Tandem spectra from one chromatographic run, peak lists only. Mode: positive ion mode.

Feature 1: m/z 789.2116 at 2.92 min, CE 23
high (> 33 %):
772.1848, 599.1152
mid (8–33 %):
193.0498, 771.1857, 82.9450, 194.0535, 212.9024
low (≤ 8 %):
601.1223, 637.9136, 111.1002, 332.9128, 242.8043, 747.5762, 96.1265

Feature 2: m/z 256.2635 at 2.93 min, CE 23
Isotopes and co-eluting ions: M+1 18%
high (> 33 %):
256.2633

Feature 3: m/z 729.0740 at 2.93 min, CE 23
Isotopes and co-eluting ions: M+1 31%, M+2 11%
high (> 33 %):
599.1149
low (≤ 8 %):
600.1196, 354.0814

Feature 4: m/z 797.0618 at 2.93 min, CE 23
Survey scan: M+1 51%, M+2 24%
high (> 33 %):
599.1161, 220.9350
mid (8–33 %):
90.9769, 203.0824, 138.1788
low (≤ 8 %):
538.1933, 133.0862, 538.4738

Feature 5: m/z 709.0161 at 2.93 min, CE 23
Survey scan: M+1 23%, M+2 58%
high (> 33 %):
599.1157
mid (8–33 %):
709.0153, 651.0583
low (≤ 8 %):
648.3843, 98.0884, 462.0582, 213.8651

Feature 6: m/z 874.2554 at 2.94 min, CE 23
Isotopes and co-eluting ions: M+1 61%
high (> 33 %):
857.2278
mid (8–33 %):
599.1150, 193.0498, 281.1027
low (≤ 8 %):
813.1998, 600.1196, 769.1758, 858.2363, 161.0514, 385.0908, 424.8960, 466.0904, 220.9908, 127.1604

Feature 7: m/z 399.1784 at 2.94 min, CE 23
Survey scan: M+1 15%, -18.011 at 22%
high (> 33 %):
399.1776
low (≤ 8 %):
225.9903, 105.9695, 232.9282, 55.0257, 140.9449, 230.2020, 167.9557

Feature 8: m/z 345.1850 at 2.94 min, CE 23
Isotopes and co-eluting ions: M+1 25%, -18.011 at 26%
high (> 33 %):
290.5230, 108.7293, 118.7842, 320.5734, 157.7355, 58.8820, 154.3699

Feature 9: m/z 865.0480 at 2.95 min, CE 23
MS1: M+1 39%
high (> 33 %):
202.0775, 599.1168, 288.9216
mid (8–33 %):
220.9344, 174.0426, 436.9838, 104.0350, 465.3366, 92.9677, 389.8505

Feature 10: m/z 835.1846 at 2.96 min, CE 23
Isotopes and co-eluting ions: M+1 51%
high (> 33 %):
835.1838
low (≤ 8 %):
202.0780, 599.1151, 258.8351

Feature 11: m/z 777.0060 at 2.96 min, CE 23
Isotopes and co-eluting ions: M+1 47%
high (> 33 %):
599.1154, 202.0779
mid (8–33 %):
200.8770
low (≤ 8 %):
232.1191, 203.0835, 96.1072, 199.9585, 82.9454, 218.7537, 82.8887

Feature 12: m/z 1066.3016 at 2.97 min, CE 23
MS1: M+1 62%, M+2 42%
high (> 33 %):
1049.2700, 599.1156
mid (8–33 %):
202.0777, 600.1201
low (≤ 8 %):
1005.2453, 429.1180, 193.0495, 385.0927, 621.1614, 791.1630, 577.1337, 1000.2251, 416.3539

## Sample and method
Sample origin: Homo sapiens
Mass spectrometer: Thermo Orbitrap Exploris 240
Sample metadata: treatment: HCMV infection (TB40/E-GFP); material: cultured fibroblast cells; time: 24 hours post infection; strain: HFF-hTERT fibroblasts; sample source: Primary human fibroblast cells (HFF)
Dataset: Measuring PC synthesis via Land Cycle in HCMV infected fibroblasts using labeled LPC(17:0).
